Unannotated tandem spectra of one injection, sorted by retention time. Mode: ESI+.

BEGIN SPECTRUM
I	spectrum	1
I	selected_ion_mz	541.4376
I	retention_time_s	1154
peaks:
m/z 275.1625, Int. 100;
m/z 276.1688, Int. 11;
m/z 282.3341, Int. 4;
m/z 313.3546, Int. 4;
m/z 483.4608, Int. 15;
m/z 484.4605, Int. 7
END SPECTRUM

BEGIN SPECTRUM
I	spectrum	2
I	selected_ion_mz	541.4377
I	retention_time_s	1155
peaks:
m/z 217.1450, Int. 3;
m/z 257.1513, Int. 4;
m/z 275.1626, Int. 100;
m/z 276.1660, Int. 11;
m/z 483.4572, Int. 22;
m/z 484.4607, Int. 7
END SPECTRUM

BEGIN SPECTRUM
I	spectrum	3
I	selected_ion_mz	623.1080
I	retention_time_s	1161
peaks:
m/z 311.3524, Int. 100;
m/z 312.3558, Int. 15;
m/z 394.0447, Int. 25;
m/z 414.0545, Int. 13;
m/z 456.0723, Int. 17;
m/z 476.0840, Int. 20;
m/z 478.0813, Int. 37;
m/z 540.1061, Int. 82;
m/z 541.1102, Int. 13;
m/z 558.1215, Int. 30
END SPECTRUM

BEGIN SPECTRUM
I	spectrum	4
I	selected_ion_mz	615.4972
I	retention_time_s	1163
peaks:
m/z 227.2417, Int. 46;
m/z 255.2762, Int. 17;
m/z 311.3516, Int. 17;
m/z 312.3507, Int. 9;
m/z 336.7829, Int. 10;
m/z 527.4477, Int. 22;
m/z 527.4962, Int. 100;
m/z 528.4943, Int. 24;
m/z 529.5145, Int. 10;
m/z 613.5389, Int. 10
END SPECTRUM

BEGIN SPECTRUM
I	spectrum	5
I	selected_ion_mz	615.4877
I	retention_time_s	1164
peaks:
m/z 171.1675, Int. 15;
m/z 227.2456, Int. 25;
m/z 249.1893, Int. 8;
m/z 255.2768, Int. 18;
m/z 283.3227, Int. 14;
m/z 311.3504, Int. 17;
m/z 313.3595, Int. 7;
m/z 527.4896, Int. 100;
m/z 528.4882, Int. 38;
m/z 529.5077, Int. 9
END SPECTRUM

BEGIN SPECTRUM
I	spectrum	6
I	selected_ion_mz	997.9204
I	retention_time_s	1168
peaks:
m/z 255.2808, Int. 7;
m/z 283.3143, Int. 100;
m/z 284.3175, Int. 21;
m/z 285.3260, Int. 4;
m/z 311.3502, Int. 10;
m/z 327.3546, Int. 4
END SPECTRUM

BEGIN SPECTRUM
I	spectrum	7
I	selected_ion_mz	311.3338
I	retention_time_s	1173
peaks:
m/z 123.1430, Int. 100;
m/z 137.1201, Int. 94;
m/z 151.0729, Int. 56;
m/z 153.1153, Int. 60;
m/z 155.1201, Int. 56;
m/z 160.1396, Int. 63;
m/z 163.1801, Int. 58;
m/z 215.1399, Int. 63;
m/z 253.1536, Int. 90;
m/z 292.1754, Int. 59
END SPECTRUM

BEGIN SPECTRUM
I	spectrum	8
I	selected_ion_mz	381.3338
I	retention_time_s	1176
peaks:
m/z 112.0940, Int. 23;
m/z 126.1163, Int. 31;
m/z 180.1370, Int. 37;
m/z 234.1504, Int. 31;
m/z 235.1562, Int. 19;
m/z 236.1686, Int. 41;
m/z 291.2216, Int. 100;
m/z 293.2222, Int. 18;
m/z 336.2850, Int. 80;
m/z 337.3028, Int. 56
END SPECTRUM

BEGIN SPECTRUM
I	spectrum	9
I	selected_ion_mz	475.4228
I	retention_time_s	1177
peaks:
m/z 311.3487, Int. 100;
m/z 312.3528, Int. 17
END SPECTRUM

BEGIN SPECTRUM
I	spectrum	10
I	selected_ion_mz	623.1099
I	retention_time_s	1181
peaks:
m/z 311.3469, Int. 42;
m/z 332.0114, Int. 19;
m/z 394.0394, Int. 18;
m/z 414.0463, Int. 17;
m/z 456.0650, Int. 22;
m/z 476.0744, Int. 28;
m/z 478.0744, Int. 38;
m/z 540.1004, Int. 100;
m/z 558.1110, Int. 42;
m/z 620.5114, Int. 22
END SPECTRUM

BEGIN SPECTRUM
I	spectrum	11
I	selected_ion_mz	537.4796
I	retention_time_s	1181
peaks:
m/z 227.2373, Int. 11;
m/z 275.1584, Int. 25;
m/z 282.3259, Int. 7;
m/z 283.0840, Int. 5;
m/z 311.3485, Int. 100;
m/z 312.3540, Int. 20;
m/z 313.3521, Int. 5;
m/z 475.3827, Int. 13;
m/z 476.3827, Int. 9;
m/z 483.4435, Int. 4
END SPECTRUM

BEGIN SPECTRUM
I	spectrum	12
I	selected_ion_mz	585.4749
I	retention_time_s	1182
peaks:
m/z 227.2341, Int. 22;
m/z 275.1599, Int. 10;
m/z 283.3113, Int. 17;
m/z 284.3187, Int. 12;
m/z 319.1925, Int. 100;
m/z 475.3853, Int. 15;
m/z 519.4135, Int. 19;
m/z 527.4857, Int. 25;
m/z 583.3906, Int. 10;
m/z 583.4824, Int. 17
END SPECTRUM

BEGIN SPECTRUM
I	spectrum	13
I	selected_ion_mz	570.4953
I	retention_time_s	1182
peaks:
m/z 227.2391, Int. 100;
m/z 228.2419, Int. 14;
m/z 483.4490, Int. 8
END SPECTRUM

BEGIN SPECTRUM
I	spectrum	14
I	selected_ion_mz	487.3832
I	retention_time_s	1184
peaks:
m/z 112.0944, Int. 5;
m/z 205.1170, Int. 5;
m/z 287.1902, Int. 5;
m/z 311.3466, Int. 100;
m/z 361.1967, Int. 5;
m/z 444.4291, Int. 9;
m/z 449.3929, Int. 6;
m/z 485.2025, Int. 5;
m/z 485.3942, Int. 11;
m/z 485.4569, Int. 5
END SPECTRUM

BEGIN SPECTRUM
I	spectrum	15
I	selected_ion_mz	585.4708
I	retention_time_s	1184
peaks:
m/z 227.2349, Int. 18;
m/z 275.1680, Int. 10;
m/z 283.3051, Int. 9;
m/z 301.1745, Int. 12;
m/z 319.1915, Int. 100;
m/z 320.1941, Int. 13;
m/z 475.3796, Int. 12;
m/z 527.4813, Int. 29;
m/z 558.1172, Int. 13;
m/z 583.3646, Int. 11
END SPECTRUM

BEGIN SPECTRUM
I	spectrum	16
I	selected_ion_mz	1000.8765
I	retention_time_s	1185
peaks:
m/z 227.2386, Int. 100;
m/z 228.2421, Int. 14;
m/z 255.2749, Int. 99;
m/z 256.2779, Int. 22;
m/z 271.2706, Int. 4;
m/z 283.3105, Int. 39;
m/z 284.3159, Int. 12;
m/z 299.3106, Int. 4;
m/z 311.3452, Int. 9;
m/z 997.9536, Int. 4
END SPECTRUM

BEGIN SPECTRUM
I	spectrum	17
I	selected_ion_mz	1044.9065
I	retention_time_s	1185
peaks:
m/z 227.2390, Int. 100;
m/z 228.2436, Int. 15;
m/z 255.2753, Int. 97;
m/z 256.2790, Int. 15;
m/z 283.3086, Int. 3;
m/z 311.3488, Int. 4;
m/z 475.3846, Int. 5
END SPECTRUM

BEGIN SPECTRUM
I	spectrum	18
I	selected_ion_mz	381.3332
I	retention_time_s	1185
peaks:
m/z 126.1089, Int. 17;
m/z 206.1578, Int. 16;
m/z 225.1978, Int. 28;
m/z 234.1490, Int. 45;
m/z 235.1517, Int. 16;
m/z 291.2175, Int. 83;
m/z 292.2271, Int. 38;
m/z 323.2728, Int. 13;
m/z 336.2866, Int. 100;
m/z 337.2907, Int. 18
END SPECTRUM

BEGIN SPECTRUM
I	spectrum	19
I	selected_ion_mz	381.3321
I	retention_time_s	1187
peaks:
m/z 126.1102, Int. 21;
m/z 178.1527, Int. 23;
m/z 206.1529, Int. 20;
m/z 225.1998, Int. 28;
m/z 234.1493, Int. 25;
m/z 236.1691, Int. 22;
m/z 263.1831, Int. 22;
m/z 291.2184, Int. 74;
m/z 322.2626, Int. 18;
m/z 336.2874, Int. 100
END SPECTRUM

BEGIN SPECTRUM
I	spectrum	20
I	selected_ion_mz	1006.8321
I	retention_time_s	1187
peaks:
m/z 227.2383, Int. 92;
m/z 228.2424, Int. 61;
m/z 229.2479, Int. 35;
m/z 255.2733, Int. 100;
m/z 256.2807, Int. 68;
m/z 257.2847, Int. 15;
m/z 476.3788, Int. 13;
m/z 1001.9094, Int. 13;
m/z 1002.9202, Int. 92;
m/z 1003.9210, Int. 51
END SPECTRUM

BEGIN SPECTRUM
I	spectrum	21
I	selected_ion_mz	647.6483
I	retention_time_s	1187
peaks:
m/z 107.0901, Int. 17;
m/z 123.0589, Int. 16;
m/z 196.9006, Int. 15;
m/z 199.2058, Int. 52;
m/z 283.3064, Int. 23;
m/z 337.1626, Int. 29;
m/z 365.1960, Int. 18;
m/z 366.2005, Int. 17;
m/z 475.3814, Int. 40;
m/z 645.5317, Int. 100
END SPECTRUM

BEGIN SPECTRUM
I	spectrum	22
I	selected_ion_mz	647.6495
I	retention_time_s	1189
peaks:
m/z 107.0902, Int. 34;
m/z 174.9974, Int. 47;
m/z 199.2023, Int. 100;
m/z 304.2395, Int. 36;
m/z 337.1638, Int. 56;
m/z 475.3896, Int. 54;
m/z 587.6522, Int. 38;
m/z 626.8389, Int. 35;
m/z 645.5125, Int. 92;
m/z 645.5458, Int. 78
END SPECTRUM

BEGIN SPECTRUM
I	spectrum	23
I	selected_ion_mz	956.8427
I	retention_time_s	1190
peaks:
m/z 227.2377, Int. 100;
m/z 228.2418, Int. 14;
m/z 255.2740, Int. 98;
m/z 256.2772, Int. 15;
m/z 283.3115, Int. 7
END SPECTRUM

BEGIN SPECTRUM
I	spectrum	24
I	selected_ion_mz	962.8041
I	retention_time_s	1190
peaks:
m/z 227.2369, Int. 100;
m/z 228.2380, Int. 59;
m/z 229.2413, Int. 26;
m/z 255.2738, Int. 84;
m/z 256.2794, Int. 61;
m/z 257.2780, Int. 32;
m/z 475.3823, Int. 15;
m/z 958.8838, Int. 44;
m/z 959.8878, Int. 35;
m/z 960.8892, Int. 10
END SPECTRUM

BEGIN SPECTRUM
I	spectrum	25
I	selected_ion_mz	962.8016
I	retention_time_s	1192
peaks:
m/z 227.2388, Int. 91;
m/z 228.2403, Int. 43;
m/z 229.2452, Int. 11;
m/z 255.2728, Int. 100;
m/z 256.2769, Int. 63;
m/z 257.2847, Int. 24;
m/z 958.8994, Int. 45;
m/z 959.8815, Int. 19;
m/z 959.9224, Int. 16;
m/z 960.8798, Int. 13
END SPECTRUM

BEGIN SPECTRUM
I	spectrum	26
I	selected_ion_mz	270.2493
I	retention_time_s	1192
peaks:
m/z 121.1248, Int. 8;
m/z 140.1288, Int. 15;
m/z 167.1432, Int. 21;
m/z 168.1304, Int. 37;
m/z 169.1289, Int. 11;
m/z 206.1628, Int. 8;
m/z 207.1826, Int. 42;
m/z 208.1855, Int. 13;
m/z 225.1958, Int. 100;
m/z 226.1834, Int. 29
END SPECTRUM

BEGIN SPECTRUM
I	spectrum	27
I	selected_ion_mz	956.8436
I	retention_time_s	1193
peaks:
m/z 227.2371, Int. 97;
m/z 228.2412, Int. 13;
m/z 255.2731, Int. 100;
m/z 256.2764, Int. 19;
m/z 283.3080, Int. 4
END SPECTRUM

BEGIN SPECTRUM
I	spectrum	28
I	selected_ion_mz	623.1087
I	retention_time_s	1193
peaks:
m/z 289.9914, Int. 16;
m/z 311.3441, Int. 22;
m/z 352.0188, Int. 14;
m/z 394.0350, Int. 23;
m/z 414.0489, Int. 14;
m/z 456.0601, Int. 16;
m/z 476.0731, Int. 24;
m/z 478.0668, Int. 53;
m/z 540.0957, Int. 100;
m/z 558.1104, Int. 40
END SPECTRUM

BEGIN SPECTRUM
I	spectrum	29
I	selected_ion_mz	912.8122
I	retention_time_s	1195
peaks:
m/z 227.2369, Int. 100;
m/z 228.2404, Int. 14;
m/z 255.2728, Int. 94;
m/z 256.2758, Int. 19
END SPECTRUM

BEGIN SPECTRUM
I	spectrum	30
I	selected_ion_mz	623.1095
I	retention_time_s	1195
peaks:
m/z 311.3440, Int. 17;
m/z 394.0367, Int. 27;
m/z 414.0434, Int. 18;
m/z 416.0389, Int. 12;
m/z 456.0635, Int. 22;
m/z 476.0714, Int. 26;
m/z 478.0706, Int. 37;
m/z 540.0945, Int. 100;
m/z 541.0984, Int. 18;
m/z 558.1068, Int. 32
END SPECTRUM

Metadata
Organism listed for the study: Colostethus panamansis
Mass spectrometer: maXis
Study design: Bacterial isolates cultured from the skin of Panamanian rocket frogs were extracted and profiled by LC-MS/MS to map metabolites onto a 3D frog model. Isolates come from dorsal and ventral body regions of four frogs. Controls include an R2A medium blank and pure compounds.
This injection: setting: ventral skin; extract: ethyl acetate; medium: R2A broth
Dataset: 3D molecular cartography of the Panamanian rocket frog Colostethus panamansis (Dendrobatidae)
